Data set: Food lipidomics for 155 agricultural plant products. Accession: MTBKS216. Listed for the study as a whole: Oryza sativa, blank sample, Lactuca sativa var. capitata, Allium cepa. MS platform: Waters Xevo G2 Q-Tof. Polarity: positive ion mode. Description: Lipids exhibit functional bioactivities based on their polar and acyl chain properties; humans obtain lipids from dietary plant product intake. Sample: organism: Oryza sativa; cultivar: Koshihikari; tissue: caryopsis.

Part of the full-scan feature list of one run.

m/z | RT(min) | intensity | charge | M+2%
255.157 | 5.99 | 8.2e2 | - | -
197.117 | 5.99 | 7.2e2 | - | -
225.112 | 6.00 | 8.5e2 | - | -
946.796 | 6.00 | 6.6e2 | - | -
267.157 | 6.00 | 6.1e2 | - | -
213.114 | 6.01 | 1.1e3 | - | -
293.168 | 6.01 | 6.6e2 | - | -
225.148 | 6.01 | 6.4e2 | - | -
139.077 | 6.01 | 6.1e2 | - | -
239.128 | 6.01 | 6.1e2 | - | -
848.642 | 6.01 | 8.5e2 | - | -
274.165 | 6.01 | 7.9e2 | - | -
251.193 | 6.01 | 6.9e2 | - | -
163.132 | 6.02 | 7.7e2 | - | -
166.959 | 6.02 | 7.6e2 | - | -
217.111 | 6.02 | 6.8e2 | - | -
188.957 | 6.02 | 1.5e3 | - | -
193.143 | 6.02 | 1.2e3 | - | -
1004.789 | 6.02 | 7.1e2 | - | -
179.105 | 6.02 | 6.0e2 | - | -
183.102 | 6.03 | 1.5e3 | - | -
155.107 | 6.03 | 1.4e3 | - | -
804.658 | 6.03 | 1.1e3 | - | -
905.746 | 6.03 | 9.6e2 | - | -
209.115 | 6.03 | 9.1e2 | - | -
144.982 | 6.03 | 7.6e2 | - | -
269.137 | 6.03 | 6.9e2 | - | -
171.130 | 6.03 | 6.4e2 | - | -
902.753 | 6.04 | 7.9e2 | - | -
185.079 | 6.04 | 7.3e2 | - | -
101.059 | 6.04 | 6.9e2 | - | -
655.573 | 6.04 | 1.1e3 | - | -
280.163 | 6.04 | 1.0e3 | - | -
213.111 | 6.04 | 8.9e2 | - | -
293.177 | 6.04 | 6.6e2 | - | -
288.181 | 6.04 | 6.3e2 | - | -
309.221 | 6.05 | 8.8e2 | - | -
449.340 | 6.05 | 8.6e2 | - | -
682.604 | 6.07 | 1.0e3 | - | -
371.315 | 6.07 | 7.7e2 | - | -
205.086 | 6.07 | 7.6e2 | - | -
283.261 | 6.07 | 6.0e2 | - | -
267.150 | 6.09 | 9.0e2 | - | -
139.047 | 6.09 | 9.0e2 | - | -
103.110 | 6.09 | 8.1e2 | - | -
623.564 | 6.09 | 6.6e2 | - | -
171.150 | 6.11 | 1.5e3 | - | -
870.696 | 6.11 | 1.0e3 | 1 | -
579.534 | 6.11 | 9.0e2 | - | -
427.391 | 6.11 | 8.5e2 | - | -
740.622 | 6.11 | 7.2e2 | - | -
756.652 | 6.11 | 6.5e2 | - | -
907.780 | 6.11 | 6.1e2 | - | -
668.605 | 6.13 | 1.9e3 | - | -
444.406 | 6.13 | 9.8e2 | - | -
661.531 | 6.13 | 8.3e2 | - | -
759.225 | 6.13 | 7.6e2 | - | -
371.321 | 6.13 | 7.6e2 | - | -
227.129 | 6.14 | 1.8e3 | - | -
804.669 | 6.14 | 1.2e3 | - | -
157.087 | 6.14 | 7.0e2 | - | -
606.551 | 6.17 | 1.4e3 | - | -
910.732 | 6.17 | 1.2e3 | - | -
854.718 | 6.17 | 1.1e3 | - | -
834.697 | 6.17 | 8.1e2 | - | -
934.784 | 6.17 | 6.7e2 | - | -
211.096 | 6.17 | 6.1e2 | - | -
626.582 | 6.19 | 1.7e3 | - | -
399.344 | 6.19 | 1.4e3 | - | -
195.120 | 6.19 | 1.1e3 | - | -
982.782 | 6.19 | 8.8e2 | - | -
909.728 | 6.19 | 8.4e2 | - | -
197.116 | 6.19 | 7.7e2 | - | -
185.123 | 6.19 | 6.1e2 | - | -
997.792 | 6.20 | 1.7e3 | - | -
600.577 | 6.20 | 1.2e3 | - | -
966.748 | 6.20 | 1.0e3 | - | -
225.149 | 6.20 | 6.9e2 | - | -
116.104 | 6.20 | 6.3e2 | - | -
167.107 | 6.21 | 7.1e2 | - | -
246.169 | 6.21 | 6.8e2 | - | -
183.100 | 6.22 | 1.4e3 | - | -
255.158 | 6.22 | 9.3e2 | - | -
852.729 | 6.22 | 9.0e2 | - | -
937.758 | 6.22 | 7.3e2 | - | -
205.090 | 6.22 | 6.8e2 | - | -
890.737 | 6.22 | 6.2e2 | - | -
251.185 | 6.22 | 1.6e3 | - | -
833.695 | 6.22 | 8.5e2 | - | -
936.732 | 6.22 | 8.0e2 | - | -
859.728 | 6.22 | 7.9e2 | - | -
632.576 | 6.22 | 6.9e2 | - | -
151.098 | 6.23 | 8.7e2 | - | -
839.614 | 6.23 | 7.8e2 | - | -
832.710 | 6.24 | 1.4e3 | - | -
698.258 | 6.24 | 1.3e3 | - | -
420.317 | 6.24 | 1.0e3 | - | -
935.706 | 6.24 | 7.3e2 | - | -
157.088 | 6.26 | 8.6e2 | - | -
193.146 | 6.26 | 7.8e2 | - | -
700.253 | 6.26 | 7.5e2 | - | -
229.141 | 6.26 | 6.8e2 | - | -
130.157 | 6.26 | 6.6e2 | - | -
1006.782 | 6.27 | 8.5e2 | - | -
680.619 | 6.27 | 7.2e2 | - | -
239.130 | 6.27 | 6.9e2 | - | -
1023.802 | 6.29 | 1.5e3 | 1 | -
687.531 | 6.29 | 1.0e3 | 1 | -
195.127 | 6.29 | 8.1e2 | - | -
260.147 | 6.29 | 8.0e2 | - | -
707.618 | 6.29 | 6.8e2 | - | -
413.269 | 6.29 | 6.0e2 | - | -
371.310 | 6.30 | 9.9e2 | - | -
201.107 | 6.30 | 8.3e2 | - | -
253.141 | 6.30 | 7.3e2 | - | -
517.302 | 6.30 | 7.0e2 | - | -
274.169 | 6.30 | 6.4e2 | - | -
851.618 | 6.30 | 6.3e2 | 1 | -
449.343 | 6.31 | 7.3e2 | - | -
652.600 | 6.31 | 6.7e2 | - | -
167.108 | 6.32 | 6.7e2 | - | -
173.117 | 6.32 | 6.3e2 | - | -
114.092 | 6.33 | 6.1e2 | - | -
844.701 | 6.34 | 1.6e3 | 1 | -
671.550 | 6.34 | 1.0e3 | - | -
201.113 | 6.34 | 9.9e2 | - | -
213.113 | 6.34 | 9.2e2 | - | -
427.367 | 6.34 | 9.2e2 | - | -
621.556 | 6.34 | 8.0e2 | - | -
871.582 | 6.34 | 6.0e2 | - | -
620.560 | 6.35 | 1.8e3 | - | -
371.316 | 6.35 | 7.3e2 | - | -
185.121 | 6.35 | 6.3e2 | - | -
213.111 | 6.36 | 1.3e3 | - | -
648.606 | 6.36 | 7.6e2 | - | -
857.705 | 6.36 | 7.6e2 | - | -
211.096 | 6.36 | 6.8e2 | - | -
846.710 | 6.38 | 1.5e3 | 1 | -
183.103 | 6.38 | 1.3e3 | - | -
857.692 | 6.38 | 9.3e2 | - | -
928.746 | 6.38 | 8.4e2 | - | -
427.376 | 6.39 | 1.4e3 | - | -
205.085 | 6.39 | 7.9e2 | - | -
226.185 | 6.39 | 7.1e2 | - | -
903.734 | 6.39 | 6.9e2 | - | -
293.170 | 6.39 | 6.3e2 | - | -
933.792 | 6.41 | 1.0e3 | - | -
480.521 | 6.41 | 8.7e2 | - | -
102.092 | 6.41 | 7.9e2 | - | -
139.048 | 6.41 | 6.9e2 | - | -
821.691 | 6.42 | 9.0e2 | - | -
874.732 | 6.42 | 7.1e2 | - | -
854.633 | 6.44 | 1.5e3 | - | -
881.762 | 6.44 | 1.1e3 | - | -
187.126 | 6.44 | 7.3e2 | - | -
260.153 | 6.44 | 7.0e2 | - | -
193.122 | 6.44 | 6.7e2 | - | -
288.180 | 6.44 | 6.4e2 | - | -
139.053 | 6.44 | 6.1e2 | - | -
808.701 | 6.44 | 6.0e2 | - | -
251.181 | 6.45 | 1.4e3 | - | -
213.153 | 6.46 | 6.7e2 | - | -
862.720 | 6.46 | 6.1e2 | - | -
251.188 | 6.47 | 1.2e3 | - | -
999.801 | 6.47 | 7.5e2 | 1 | -
978.768 | 6.47 | 7.4e2 | - | -
185.117 | 6.48 | 1.0e3 | - | -
570.521 | 6.49 | 1.0e3 | - | -
427.389 | 6.49 | 9.0e2 | - | -
865.661 | 6.49 | 9.4e2 | - | -
157.088 | 6.50 | 1.2e3 | - | -
444.405 | 6.50 | 1.1e3 | - | -
982.788 | 6.50 | 1.1e3 | - | -
171.132 | 6.50 | 6.7e2 | - | -
979.767 | 6.50 | 6.4e2 | - | -
807.684 | 6.50 | 6.3e2 | - | -
246.168 | 6.50 | 6.2e2 | - | -
971.787 | 6.50 | 6.1e2 | - | -
833.694 | 6.50 | 1.7e3 | - | -
879.639 | 6.50 | 1.3e3 | 1 | -
153.091 | 6.50 | 6.1e2 | - | -
427.378 | 6.51 | 1.8e3 | - | -
399.348 | 6.51 | 1.0e3 | - | -
253.145 | 6.51 | 8.4e2 | - | -
239.127 | 6.51 | 6.2e2 | - | -
642.606 | 6.52 | 1.0e3 | - | -
911.729 | 6.52 | 8.9e2 | - | -
309.221 | 6.52 | 6.0e2 | - | -
908.777 | 6.53 | 1.7e3 | - | -
255.161 | 6.53 | 9.5e2 | - | -
570.520 | 6.53 | 1.4e3 | - | -
169.087 | 6.53 | 1.3e3 | - | -
193.143 | 6.53 | 8.6e2 | - | -
269.246 | 6.53 | 6.4e2 | - | -
171.148 | 6.54 | 1.3e3 | - | -
393.292 | 6.54 | 7.2e2 | - | -
260.155 | 6.54 | 7.1e2 | - | -
428.380 | 6.54 | 6.8e2 | - | -
237.171 | 6.54 | 7.2e2 | - | -
904.751 | 6.55 | 1.5e3 | - | -
931.773 | 6.55 | 1.4e3 | - | -
937.739 | 6.55 | 9.5e2 | - | -
449.332 | 6.55 | 6.8e2 | - | -
193.150 | 6.55 | 6.8e2 | - | -
211.134 | 6.55 | 1.6e3 | - | -
907.762 | 6.55 | 1.1e3 | - | -
229.144 | 6.55 | 8.5e2 | - | -
123.085 | 6.55 | 6.2e2 | - | -
938.729 | 6.55 | 7.9e2 | - | -
167.034 | 6.57 | 1.3e3 | - | -
413.264 | 6.57 | 1.0e3 | - | -
251.183 | 6.57 | 1.5e3 | - | -
934.812 | 6.57 | 1.4e3 | - | -
155.104 | 6.57 | 1.1e3 | - | -
255.158 | 6.57 | 1.0e3 | - | -
909.747 | 6.57 | 9.8e2 | - | -
151.096 | 6.57 | 8.8e2 | - | -
519.301 | 6.57 | 6.8e2 | - | -
670.642 | 6.57 | 6.3e2 | - | -
244.192 | 6.57 | 6.2e2 | - | -
929.783 | 6.57 | 6.0e2 | - | -
260.149 | 6.57 | 9.0e2 | - | -
211.098 | 6.57 | 7.5e2 | - | -
246.174 | 6.57 | 6.6e2 | - | -
267.162 | 6.57 | 6.6e2 | - | -
171.098 | 6.57 | 6.4e2 | - | -
188.958 | 6.58 | 1.7e3 | - | -
928.760 | 6.58 | 1.3e3 | - | -
211.132 | 6.58 | 1.1e3 | - | -
302.202 | 6.58 | 7.0e2 | - | -
130.160 | 6.58 | 6.7e2 | - | -
185.083 | 6.58 | 6.6e2 | - | -
269.135 | 6.58 | 6.5e2 | - | -
170.119 | 6.58 | 6.4e2 | - | -
225.150 | 6.58 | 6.1e2 | - | -
634.567 | 6.58 | 1.3e3 | - | -
734.662 | 6.58 | 1.3e3 | - | -
642.605 | 6.58 | 1.3e3 | - | -
195.120 | 6.58 | 1.1e3 | - | -
907.789 | 6.58 | 8.9e2 | - | -
267.154 | 6.58 | 7.8e2 | - | -
634.577 | 6.59 | 1.2e3 | - | -
905.764 | 6.59 | 1.2e3 | - | -
185.113 | 6.59 | 8.4e2 | - | -
213.150 | 6.59 | 8.2e2 | - | -
689.547 | 6.59 | 7.8e2 | 1 | -
169.083 | 6.60 | 1.6e3 | - | -
251.187 | 6.60 | 1.5e3 | - | -
371.312 | 6.60 | 1.3e3 | - | -
704.639 | 6.60 | 6.9e2 | - | -
213.115 | 6.61 | 6.8e2 | - | -
908.727 | 6.62 | 1.4e3 | 1 | -
927.773 | 6.62 | 9.1e2 | - | -
919.719 | 6.62 | 1.5e3 | - | -
670.606 | 6.62 | 9.1e2 | - | -
694.629 | 6.62 | 8.1e2 | - | -
834.235 | 6.63 | 1.2e3 | - | -
253.133 | 6.63 | 9.5e2 | - | -
928.790 | 6.63 | 7.6e2 | - | -
596.562 | 6.63 | 7.2e2 | - | -
983.800 | 6.63 | 6.8e2 | - | -
689.531 | 6.63 | 6.0e2 | - | -
940.789 | 6.64 | 1.0e3 | - | -
892.694 | 6.64 | 8.5e2 | - | -
832.233 | 6.64 | 7.8e2 | 1 | -
926.772 | 6.65 | 1.3e3 | - | -
1028.855 | 6.65 | 1.1e3 | 1 | -
384.346 | 6.65 | 8.1e2 | - | -
881.770 | 6.66 | 8.3e2 | - | -
878.704 | 6.66 | 6.6e2 | - | -
187.096 | 6.66 | 6.5e2 | - | -
244.155 | 6.66 | 6.3e2 | - | -
724.636 | 6.66 | 6.1e2 | - | -
891.713 | 6.67 | 8.5e2 | - | -
955.816 | 6.67 | 8.2e2 | - | -
139.044 | 6.67 | 8.1e2 | - | -
982.809 | 6.67 | 7.2e2 | - | -
716.525 | 6.67 | 7.2e2 | - | -
519.293 | 6.67 | 6.7e2 | - | -
908.764 | 6.68 | 9.2e2 | - | -
193.144 | 6.68 | 7.6e2 | - | -
926.805 | 6.68 | 7.4e2 | - | -
121.124 | 6.69 | 1.8e3 | - | -
907.775 | 6.69 | 1.2e3 | - | -
902.767 | 6.69 | 6.0e2 | - | -
280.165 | 6.70 | 1.3e3 | - | -
878.723 | 6.70 | 1.1e3 | 1 | -
253.143 | 6.70 | 1.1e3 | - | -
227.201 | 6.70 | 8.7e2 | - | -
309.224 | 6.70 | 6.1e2 | - | -
836.732 | 6.71 | 1.5e3 | - | -
420.320 | 6.71 | 1.3e3 | - | -
399.343 | 6.71 | 1.2e3 | - | -
846.737 | 6.71 | 7.9e2 | - | -
157.086 | 6.71 | 7.7e2 | - | -
199.136 | 6.71 | 7.0e2 | - | -
205.085 | 6.72 | 8.9e2 | - | -
229.142 | 6.72 | 7.8e2 | - | -
851.674 | 6.72 | 6.5e2 | - | -
629.600 | 6.74 | 1.3e3 | - | -
622.573 | 6.74 | 1.2e3 | - | -
211.128 | 6.74 | 1.0e3 | - | -
167.105 | 6.74 | 8.0e2 | - | -
901.755 | 6.74 | 7.1e2 | - | -
724.658 | 6.74 | 6.7e2 | - | -
427.375 | 6.75 | 1.8e3 | - | -
185.115 | 6.75 | 6.8e2 | - | -
226.180 | 6.75 | 6.6e2 | - | -
858.685 | 6.75 | 6.4e2 | - | -
371.314 | 6.76 | 1.1e3 | - | -
900.783 | 6.76 | 9.9e2 | - | -
905.767 | 6.76 | 7.8e2 | - | -
251.182 | 6.76 | 1.6e3 | - | -
858.710 | 6.76 | 1.2e3 | - | -
151.094 | 6.76 | 9.3e2 | - | -
209.118 | 6.76 | 8.8e2 | - | -
934.809 | 6.76 | 8.8e2 | - | -
199.165 | 6.76 | 6.1e2 | - | -
863.742 | 6.77 | 1.5e3 | - | -
103.112 | 6.77 | 1.1e3 | - | -
726.631 | 6.77 | 7.4e2 | - | -
919.737 | 6.78 | 1.5e3 | - | -
169.086 | 6.78 | 1.4e3 | - | -
893.702 | 6.78 | 6.6e2 | - | -
700.591 | 6.78 | 6.5e2 | - | -
139.048 | 6.78 | 6.4e2 | - | -
171.147 | 6.78 | 1.1e3 | - | -
916.790 | 6.78 | 1.1e3 | - | -
857.733 | 6.78 | 8.6e2 | - | -
413.267 | 6.78 | 8.3e2 | - | -
832.747 | 6.78 | 8.0e2 | - | -
955.797 | 6.78 | 7.0e2 | 1 | -
904.752 | 6.79 | 1.8e3 | - | -
858.726 | 6.79 | 9.0e2 | - | -
255.158 | 6.79 | 8.8e2 | - | -
450.339 | 6.79 | 6.8e2 | - | -
211.135 | 6.79 | 1.3e3 | - | -
911.744 | 6.79 | 9.7e2 | - | -
519.294 | 6.79 | 6.5e2 | - | -
662.604 | 6.79 | 6.2e2 | - | -
199.172 | 6.79 | 6.0e2 | - | -
253.143 | 6.79 | 6.0e2 | - | -
251.185 | 6.79 | 1.6e3 | - | -
933.802 | 6.79 | 1.2e3 | - | -
241.140 | 6.79 | 9.4e2 | - | -
444.404 | 6.79 | 8.0e2 | - | -
652.657 | 6.80 | 1.4e3 | - | -
449.337 | 6.80 | 8.2e2 | - | -
930.753 | 6.80 | 7.8e2 | - | -
933.782 | 6.80 | 1.1e3 | - | -
863.758 | 6.80 | 1.1e3 | 1 | -
399.347 | 6.80 | 1.1e3 | - | -
229.143 | 6.80 | 9.6e2 | - | -
157.089 | 6.80 | 8.5e2 | - | -
227.128 | 6.81 | 1.7e3 | - | -
155.106 | 6.81 | 1.3e3 | - | -
213.113 | 6.81 | 6.4e2 | - | -
309.225 | 6.81 | 6.0e2 | - | -
280.165 | 6.81 | 8.1e2 | - | -
255.156 | 6.81 | 6.4e2 | - | -
171.131 | 6.81 | 6.1e2 | - | -
913.752 | 6.82 | 1.2e3 | - | -
185.118 | 6.82 | 7.9e2 | - | -
428.382 | 6.82 | 7.6e2 | - | -
225.110 | 6.82 | 6.1e2 | - | -
197.113 | 6.82 | 6.0e2 | - | -
905.747 | 6.82 | 9.8e2 | - | -
135.102 | 6.82 | 6.2e2 | - | -
864.744 | 6.85 | 8.5e2 | - | -
207.161 | 6.85 | 7.3e2 | - | -
903.805 | 6.86 | 9.2e2 | - | -
260.151 | 6.86 | 8.3e2 | - | -
951.780 | 6.86 | 7.2e2 | - | -
157.084 | 6.86 | 7.0e2 | - | -
834.706 | 6.86 | 6.9e2 | - | -
908.787 | 6.86 | 6.2e2 | - | -
909.787 | 6.86 | 6.0e2 | - | -
865.688 | 6.87 | 1.6e3 | 1 | -
193.144 | 6.89 | 7.3e2 | - | -
167.105 | 6.89 | 7.1e2 | - | -
902.766 | 6.91 | 1.8e3 | - | -
862.739 | 6.91 | 1.4e3 | - | -
188.957 | 6.91 | 1.4e3 | - | -
1030.836 | 6.91 | 9.4e2 | - | -
371.317 | 6.91 | 9.2e2 | - | -
959.789 | 6.91 | 9.0e2 | - | -
205.084 | 6.91 | 8.3e2 | - | -
903.750 | 6.91 | 7.6e2 | - | -
245.135 | 6.91 | 7.2e2 | - | -
251.182 | 6.93 | 1.2e3 | - | -
958.817 | 6.93 | 1.2e3 | - | -
959.802 | 6.93 | 9.8e2 | - | -
939.767 | 6.93 | 9.7e2 | - | -
952.789 | 6.93 | 8.7e2 | - | -
151.100 | 6.93 | 8.5e2 | - | -
944.788 | 6.93 | 6.8e2 | - | -
139.075 | 6.93 | 6.0e2 | - | -
171.151 | 6.94 | 1.0e3 | - | -
934.775 | 6.94 | 1.0e3 | - | -
508.545 | 6.94 | 8.2e2 | - | -
